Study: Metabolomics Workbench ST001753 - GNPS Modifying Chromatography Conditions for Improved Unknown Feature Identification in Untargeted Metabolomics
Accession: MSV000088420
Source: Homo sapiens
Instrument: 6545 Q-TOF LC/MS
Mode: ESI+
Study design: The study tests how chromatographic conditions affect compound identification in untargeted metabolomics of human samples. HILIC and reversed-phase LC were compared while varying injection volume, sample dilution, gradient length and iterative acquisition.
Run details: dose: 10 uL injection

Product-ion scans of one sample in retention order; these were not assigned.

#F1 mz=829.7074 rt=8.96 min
m/z (Th)	rel. int.
86.0968	4
184.0733	100
185.0759	9
829.7068	42

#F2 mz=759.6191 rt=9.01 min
m/z (Th)	rel. int.
184.0733	100
185.0758	8

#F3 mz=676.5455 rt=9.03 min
m/z (Th)	rel. int.
184.0731	100
185.0756	18
186.0748	4
676.5436	14

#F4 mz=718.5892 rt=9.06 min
m/z (Th)	rel. int.
184.0728	100
185.0775	12
718.5899	19

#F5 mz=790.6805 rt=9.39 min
m/z (Th)	rel. int.
184.0727	100
185.0755	28
186.0777	7
790.6804	48

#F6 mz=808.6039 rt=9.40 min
m/z (Th)	rel. int.
184.0732	100
185.0747	6

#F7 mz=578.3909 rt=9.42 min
m/z (Th)	rel. int.
86.0585	7
103.0380	5
104.1078	20
141.0910	4
169.0852	6
184.0727	24
221.1388	7
502.3286	7
520.3414	100
521.3458	33

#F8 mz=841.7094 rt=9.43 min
m/z (Th)	rel. int.
59.0594	4
184.0733	100
185.0762	14
462.4501	4
725.5485	5
783.5707	7
783.6235	5
823.6894	3
824.6959	7
841.7134	41

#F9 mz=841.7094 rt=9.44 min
m/z (Th)	rel. int.
124.9980	9
184.0740	100
185.0783	6
783.5662	9
784.5845	9
823.6637	4
823.6843	3
841.7116	50

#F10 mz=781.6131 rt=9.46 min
m/z (Th)	rel. int.
59.0607	3
184.0726	100
262.0493	9
781.6234	18

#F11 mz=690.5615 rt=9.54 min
m/z (Th)	rel. int.
184.0729	100
185.0766	19
690.5616	24

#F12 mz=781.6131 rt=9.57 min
m/z (Th)	rel. int.
86.0961	4
165.0911	4
184.0729	100
262.0529	6
722.5492	5
729.3284	5
781.6172	22

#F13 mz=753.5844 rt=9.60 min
m/z (Th)	rel. int.
59.0592	11
157.0786	22
184.0724	100
185.0768	15
241.1381	12
262.0482	22
570.5202	13
613.5134	11
694.5079	46
753.5887	100

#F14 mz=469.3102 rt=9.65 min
m/z (Th)	rel. int.
57.0347	16
59.0593	16
85.0637	15
97.0633	16
104.1057	24
105.1111	97
125.0035	15
184.0733	100
185.0745	47
469.3114	74

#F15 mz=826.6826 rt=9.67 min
m/z (Th)	rel. int.
184.0731	100
185.0753	4
782.5622	3
826.6846	17

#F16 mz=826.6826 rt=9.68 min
m/z (Th)	rel. int.
184.0734	100
826.6825	19

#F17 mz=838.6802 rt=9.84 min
m/z (Th)	rel. int.
184.0721	100
184.7948	3
186.0811	6
655.6082	5
779.6063	5
781.5671	3
781.6129	5
820.6602	11
821.6602	17
838.6790	49

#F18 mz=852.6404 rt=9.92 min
m/z (Th)	rel. int.
164.9527	4
184.0733	4
575.5032	5
767.4800	3
775.3354	2
792.5565	4
793.5694	21
793.6479	4
794.5874	6
852.6414	100

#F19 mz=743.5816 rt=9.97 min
m/z (Th)	rel. int.
86.0968	5
162.9567	6
184.0729	100
186.0806	6
254.1699	4
364.9726	4
684.4656	19
685.4468	5

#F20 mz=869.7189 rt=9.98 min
m/z (Th)	rel. int.
165.1284	13
184.0723	100
185.0819	9
329.2278	10
529.2009	9
795.5772	5
809.4374	5
811.6125	15
811.6708	96
812.6643	27

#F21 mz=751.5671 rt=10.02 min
m/z (Th)	rel. int.
86.0975	13
135.1182	10
184.0736	100
361.2772	26
692.4919	40
693.4979	14
694.4699	15
706.5818	10
733.4338	13
751.5701	55

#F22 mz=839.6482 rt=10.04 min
m/z (Th)	rel. int.
184.0723	34
545.3316	4
559.2931	4
656.5497	8
780.5644	19
781.5762	5
821.6716	11
822.5471	5
822.6617	4
839.6365	100

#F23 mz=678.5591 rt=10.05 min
m/z (Th)	rel. int.
97.1005	5
184.0722	100
185.0782	22
602.1974	7
678.5587	18

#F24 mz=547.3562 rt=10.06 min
m/z (Th)	rel. int.
89.0583	5
104.1066	32
118.0926	4
166.0594	4
184.0728	100
185.0754	31
529.3470	6
530.3530	5
547.3604	44

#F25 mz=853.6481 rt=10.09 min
m/z (Th)	rel. int.
122.1505	4
184.0679	8
582.5229	3
742.4257	2
779.6077	8
794.5719	26
795.0295	5
795.5822	16
850.6292	2
853.6480	100

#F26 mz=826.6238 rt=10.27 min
m/z (Th)	rel. int.
162.9529	4
171.1340	6
184.0708	25
592.0392	5
742.5280	4
767.5433	19
768.5500	12
782.3176	3
809.6263	5
826.6273	100

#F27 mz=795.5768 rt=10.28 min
m/z (Th)	rel. int.
184.0728	13
262.7565	3
317.7637	6
421.7738	3
612.5641	3
736.4981	13
737.5092	11
741.5272	2
791.2112	3
795.5746	100

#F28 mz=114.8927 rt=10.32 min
m/z (Th)	rel. int.
40.9605	40
45.0453	24
54.0416	100
54.0669	9

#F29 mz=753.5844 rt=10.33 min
m/z (Th)	rel. int.
184.0726	100
184.9691	4
262.0450	5
484.5253	4
676.4751	3
694.4564	3
695.4646	8
695.5068	8
753.5940	43

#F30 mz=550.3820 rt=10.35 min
m/z (Th)	rel. int.
45.0445	11
86.0944	16
104.1077	62
141.0889	10
163.0154	8
184.0720	100
185.0708	9
291.1750	15
532.3779	24
550.3860	62
